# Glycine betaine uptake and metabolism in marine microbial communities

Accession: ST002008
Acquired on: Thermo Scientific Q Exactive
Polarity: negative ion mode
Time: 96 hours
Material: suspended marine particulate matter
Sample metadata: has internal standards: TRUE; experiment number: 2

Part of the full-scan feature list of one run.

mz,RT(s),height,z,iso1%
228.0142,680,2.3e5,-,-
115.0390,681,2.0e5,-,-
162.9593,681,1.3e5,-,-
105.9348,681,1.2e5,-,-
85.0283,681,1.1e5,-,-
125.0345,681,1.0e5,-,-
60.9735,682,2.1e5,-,-
112.9981,682,1.9e5,-,-
96.9762,683,1.1e5,-,-
135.9442,684,1.7e5,-,-
188.9538,684,1.4e5,-,-
249.9703,685,1.8e5,-,-
107.0239,685,1.7e5,-,-
222.9147,686,2.0e5,-,-
228.0164,689,2.3e5,-,-
61.0095,689,2.2e5,-,-
61.0368,689,1.9e5,-,-
214.9333,689,1.3e5,-,-
129.0549,690,9.6e4,-,-
60.8696,691,7.8e5,-,-
93.0334,692,4.9e5,-,-
120.0557,692,4.9e5,-,-
156.9423,692,2.4e5,-,-
63.9995,692,1.8e5,-,-
162.9594,692,1.4e5,-,-
61.0088,693,2.1e5,-,-
72.0079,694,1.6e5,-,-
145.0610,695,4.3e5,-,-
92.0494,695,1.5e5,-,-
61.0168,696,7.7e5,-,-
280.1040,696,1.9e5,-,-
61.0269,696,3.2e5,-,-
171.0058,696,1.6e5,-,-
145.0510,697,8.3e5,-,-
136.0507,697,5.3e5,-,-
82.0287,697,4.9e5,-,-
122.0349,697,3.7e5,-,-
111.0553,697,3.1e5,-,-
133.0510,697,3.0e5,-,-
175.0614,697,2.7e5,-,-
114.0185,697,2.5e5,-,-
149.0461,697,2.3e5,-,-
99.0188,697,2.1e5,-,-
256.9466,697,1.1e5,-,-
65.0133,698,6.5e5,-,-
68.0130,698,4.6e5,-,-
60.9568,698,2.9e5,-,-
318.0964,698,1.9e5,-,-
129.0911,699,1.7e5,-,-
61.0174,700,5.1e5,-,-
166.0284,701,3.9e5,-,-
134.9810,701,1.4e5,-,-
198.9556,701,1.1e5,-,-
238.9486,702,2.4e5,-,-
228.0176,702,2.2e5,-,-
280.9056,702,2.0e5,-,-
190.9744,702,1.5e5,-,-
172.9572,702,1.3e5,-,-
125.8988,702,9.4e4,-,-
132.9833,703,3.8e5,-,-
101.0344,703,1.0e5,-,-
105.9348,704,1.4e5,-,-
61.0093,705,2.1e5,-,-
215.0739,706,1.9e5,-,-
222.9147,707,1.1e5,-,-
157.0116,708,1.4e5,-,-
60.9567,708,3.3e5,-,-
249.9703,708,1.5e5,-,-
88.0028,708,1.2e5,-,-
149.0460,709,1.2e5,-,-
133.9841,709,9.4e4,-,-
189.0774,710,2.3e5,-,-
90.0086,710,1.8e5,-,-
256.9469,710,8.4e4,-,-
87.0189,711,1.1e5,-,-
352.1463,712,4.8e5,-,-
61.9985,712,3.0e5,-,-
375.1188,712,2.1e5,-,-
375.1314,713,2.2e5,-,-
101.0233,713,1.6e5,-,-
112.9981,713,1.6e5,-,-
211.0373,713,1.3e5,-,-
341.1092,714,6.1e5,-,-
65.0134,714,3.9e5,-,-
389.1266,714,1.2e5,-,-
60.8695,715,7.8e5,-,-
416.1454,715,3.4e5,-,-
61.0269,715,3.1e5,-,-
101.0596,716,2.6e5,-,-
60.8697,718,8.3e5,-,-
112.9845,718,9.5e4,-,-
105.9348,719,1.9e5,-,-
171.0668,720,7.5e5,-,-
131.0349,720,7.3e5,-,-
130.0400,720,7.2e5,-,-
120.0556,720,7.0e5,-,-
157.0511,720,6.8e5,-,-
163.0618,720,6.7e5,-,-
118.0400,720,5.6e5,-,-
92.0242,720,5.5e5,-,-
133.0510,720,5.5e5,-,-
136.0506,720,5.1e5,-,-
105.0447,720,4.8e5,-,-
159.0668,720,4.6e5,-,-
186.0780,720,4.6e5,-,-
177.0775,720,3.8e5,-,-
107.0240,720,3.4e5,-,-
157.0115,720,1.0e5,-,-
147.0420,721,2.0e5,-,-
138.0187,721,1.9e5,-,-
88.0028,721,1.4e5,-,-
102.0549,722,5.0e5,-,-
186.0252,722,3.3e5,-,-
202.0029,722,1.3e5,-,-
61.0166,723,7.7e5,-,-
128.0343,723,4.8e5,-,-
168.0271,723,3.3e5,-,-
161.0450,724,2.7e5,-,-
171.1383,724,1.7e5,-,-
61.0173,725,5.2e5,-,-
95.9790,725,1.6e5,-,-
60.9820,726,7.7e5,-,-
228.0140,726,2.3e5,-,-
129.0911,726,1.2e5,-,-
226.0182,727,2.1e5,-,-
214.0483,732,2.6e5,-,-
74.0235,732,2.1e5,-,-
61.0029,733,6.7e5,-,-
96.0080,733,1.1e5,-,-
149.0459,734,1.7e5,-,-
256.9468,734,1.1e5,-,-
132.0292,736,2.6e5,-,-
120.0557,737,5.2e5,-,-
159.0669,737,4.6e5,-,-
105.0447,737,4.3e5,-,-
122.0349,737,2.8e5,-,-
124.0506,737,2.0e5,-,-
144.0558,737,1.9e5,-,-
173.0461,737,1.6e5,-,-
61.0166,738,6.8e5,-,-
61.0269,738,3.3e5,-,-
61.0099,739,1.5e5,-,-
228.0167,740,2.2e5,-,-
162.9593,741,8.8e4,-,-
116.9333,742,8.6e4,-,-
77.0534,743,3.2e5,-,-
80.9156,744,2.4e5,-,-
78.9177,744,1.6e5,-,-
174.9736,744,1.1e5,-,-
171.0154,745,6.6e5,-,-
206.9521,745,1.7e5,-,-
112.9845,745,1.5e5,-,-
101.0233,745,1.5e5,-,-
157.0116,745,1.2e5,-,-
147.0290,746,3.7e5,-,-
188.9539,746,1.9e5,-,-
205.1594,746,1.7e5,-,-
92.0494,746,1.5e5,-,-
214.9334,746,1.5e5,-,-
85.0283,747,1.5e5,-,-
76.9902,748,2.8e5,-,-
100.9845,749,3.2e5,-,-
190.9744,749,2.0e5,-,-
72.0079,749,1.6e5,-,-
145.0132,749,1.5e5,-,-
304.9206,749,1.5e5,-,-
129.0911,749,1.2e5,-,-
147.0667,750,3.0e5,-,-
105.9348,750,1.3e5,-,-
121.0508,752,5.1e5,-,-
66.0085,752,1.8e5,-,-
202.0730,752,1.6e5,-,-
177.0775,752,1.5e5,-,-
133.9841,752,1.3e5,-,-
97.0396,753,2.1e5,-,-
222.9148,753,1.5e5,-,-
198.9555,753,1.2e5,-,-
160.0508,753,1.2e5,-,-
100.0393,753,1.1e5,-,-
60.8696,753,6.8e5,-,-
118.0400,753,4.6e5,-,-
131.0353,753,4.2e5,-,-
157.0512,753,3.7e5,-,-
198.0780,753,2.1e5,-,-
80.0106,753,2.0e5,-,-
272.9245,753,1.8e5,-,-
130.0400,754,3.4e5,-,-
280.9058,754,1.9e5,-,-
90.0086,754,1.7e5,-,-
256.9110,754,1.6e5,-,-
146.0350,754,1.0e5,-,-
140.9646,755,3.6e5,-,-
256.9467,755,2.2e5,-,-
61.0167,756,8.1e5,-,-
180.9575,756,4.2e5,-,-
149.0459,756,1.9e5,-,-
138.0663,756,1.6e5,-,-
134.9809,756,1.4e5,-,-
135.9442,757,9.7e4,-,-
238.9485,758,2.5e5,-,-
